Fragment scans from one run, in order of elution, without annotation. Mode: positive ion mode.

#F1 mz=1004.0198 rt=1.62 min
(945.000) 14
(943.995) 100
(863.700) 6
(758.720) 6
(734.918) 8
(652.705) 6
(210.048) 6
(203.057) 6
(135.003) 16

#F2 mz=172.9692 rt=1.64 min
(170.966) 17
(156.972) 43
(142.982) 28
(138.955) 64
(134.943) 54
(132.005) 20
(124.974) 22
(120.945) 16
(116.977) 21
(116.928) 39
(110.982) 17
(109.034) 16
(102.975) 25
(84.965) 100
(80.996) 29
(78.993) 26

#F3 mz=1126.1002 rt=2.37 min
(943.984) 4
(923.037) 4
(922.008) 12
(908.987) 4
(893.463) 3
(227.050) 3
(207.099) 5
(206.096) 13
(205.097) 100
(189.072) 13
(188.073) 73
(132.079) 4

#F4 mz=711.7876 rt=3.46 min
(640.295) 9
(619.299) 7
(585.242) 8
(525.275) 11
(373.172) 8
(325.192) 7
(314.167) 6
(274.091) 8
(273.107) 6
(244.132) 17
(241.132) 11
(240.134) 24
(240.092) 7
(226.118) 20
(217.085) 22
(216.137) 9
(215.137) 13
(213.087) 28
(211.148) 12
(208.107) 11
(202.120) 11
(201.086) 6
(199.069) 8
(198.123) 8
(195.113) 9
(195.076) 6
(187.147) 14
(185.097) 8
(184.116) 7
(183.150) 16
(159.078) 9
(130.053) 8
(129.105) 100
(116.074) 10
(102.060) 17
(84.084) 18

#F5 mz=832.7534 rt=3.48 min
(748.342) 5
(619.305) 9
(585.255) 5
(544.202) 6
(543.269) 4
(442.228) 5
(373.171) 6
(355.160) 4
(344.126) 5
(337.148) 4
(313.180) 7
(258.145) 5
(245.131) 6
(244.127) 27
(240.134) 15
(227.104) 6
(227.072) 4
(226.119) 35
(217.082) 10
(215.135) 6
(213.088) 7
(212.146) 5
(212.105) 4
(211.141) 7
(209.084) 5
(195.113) 7
(187.071) 12
(185.091) 6
(183.151) 16
(157.098) 4
(130.108) 12
(129.106) 100
(106.054) 6
(102.060) 14
(86.100) 5
(84.086) 8

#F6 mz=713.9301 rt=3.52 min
(648.339) 5
(585.250) 9
(442.237) 6
(373.172) 9
(355.159) 10
(344.131) 6
(332.130) 6
(323.168) 6
(313.189) 8
(274.105) 5
(258.147) 5
(255.095) 5
(244.126) 12
(240.137) 19
(227.131) 9
(227.074) 6
(226.118) 16
(217.079) 7
(216.135) 7
(213.086) 11
(202.124) 9
(195.114) 5
(187.143) 5
(187.074) 10
(185.092) 13
(183.154) 8
(165.103) 5
(157.099) 7
(139.089) 5
(130.109) 10
(129.105) 100
(116.069) 7
(106.054) 16
(102.061) 9
(84.087) 15
(84.049) 18

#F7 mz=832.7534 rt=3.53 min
(693.339) 9
(656.347) 6
(551.245) 6
(544.206) 7
(543.265) 7
(442.225) 7
(375.155) 6
(373.174) 15
(372.191) 8
(355.167) 11
(326.184) 7
(313.183) 7
(292.118) 9
(244.128) 39
(240.135) 11
(235.094) 18
(227.066) 14
(226.119) 24
(225.133) 6
(217.077) 8
(213.085) 16
(211.140) 12
(209.095) 6
(198.123) 7
(192.073) 6
(187.079) 7
(185.092) 9
(183.151) 11
(159.076) 7
(158.105) 6
(135.005) 12
(130.112) 8
(129.106) 100
(129.081) 7
(106.052) 7
(84.089) 9

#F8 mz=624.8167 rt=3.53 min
(623.039) 17
(622.027) 100
(558.018) 3
(541.010) 2
(540.008) 13
(477.990) 6
(455.987) 3
(427.121) 2
(393.970) 3
(369.181) 3
(355.183) 2
(344.125) 2
(331.947) 2
(314.136) 2
(289.951) 2
(258.150) 2
(240.135) 4
(227.070) 2
(226.117) 3
(216.136) 4
(215.141) 4
(214.092) 2
(213.088) 3
(212.103) 2
(201.088) 2
(195.084) 2
(187.075) 2
(185.093) 3
(152.146) 2
(141.104) 2
(130.053) 2
(129.104) 19
(106.052) 3
(102.062) 2
(84.085) 3
(84.048) 2

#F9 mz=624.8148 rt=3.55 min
(623.031) 18
(622.027) 100
(621.942) 2
(585.259) 2
(558.010) 5
(541.009) 2
(540.000) 13
(478.984) 3
(477.988) 6
(475.990) 3
(457.981) 2
(455.980) 3
(442.226) 2
(413.976) 2
(393.966) 2
(344.135) 1
(329.947) 2
(291.933) 1
(274.932) 2
(244.127) 2
(231.095) 2
(226.118) 4
(222.121) 2
(216.131) 3
(215.138) 2
(213.087) 4
(209.098) 2
(202.122) 2
(201.083) 2
(195.083) 2
(185.092) 3
(157.100) 2
(129.106) 13
(106.056) 2
(102.059) 3
(84.088) 2

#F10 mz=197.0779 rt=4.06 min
(194.989) 19
(192.985) 18
(188.972) 7
(176.981) 13
(175.971) 13
(174.977) 100
(170.963) 9
(158.014) 8
(156.965) 17
(152.949) 6
(150.975) 5
(138.954) 13
(138.934) 8
(120.955) 16
(104.962) 6

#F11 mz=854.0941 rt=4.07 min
(808.023) 7
(746.814) 4
(725.647) 5
(668.793) 5
(614.838) 5
(611.807) 5
(557.000) 5
(271.120) 4
(268.181) 5
(266.162) 5
(240.137) 4
(234.080) 11
(233.079) 100
(213.127) 4
(184.105) 5
(155.087) 6
(144.065) 6
(135.004) 14
(126.062) 6
(110.040) 5
(101.077) 5
(84.090) 7

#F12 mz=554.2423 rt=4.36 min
(554.245) 100
(552.241) 5
(538.229) 5
(537.236) 11
(536.485) 3
(536.323) 4
(536.232) 51
(519.223) 3
(518.219) 8
(500.221) 7
(484.223) 3
(481.196) 2
(400.054) 3
(389.297) 4
(386.891) 3
(386.054) 3
(366.100) 3
(361.851) 3
(252.902) 3
(219.020) 3
(184.163) 3
(170.124) 2
(148.008) 3
(135.005) 4
(130.100) 3
(128.110) 3
(110.066) 3

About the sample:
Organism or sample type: Mus musculus
MS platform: maXis 4G
Preparation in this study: Samples extracted with methanol-water (7:3) with sulfadimethoxine internal standard; reverse phase C18 LC-MS on a maXis qTOF, positive electrospray.
Study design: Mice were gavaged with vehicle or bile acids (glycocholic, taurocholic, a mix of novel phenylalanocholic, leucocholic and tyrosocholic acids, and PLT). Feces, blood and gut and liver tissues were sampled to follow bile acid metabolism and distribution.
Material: esophagus
Treatment: PLT bile acid gavage
Extract: methanol-water (7:3)
Title: Bile acids gavage experiment
Keywords: bile acids, mice
MassIVE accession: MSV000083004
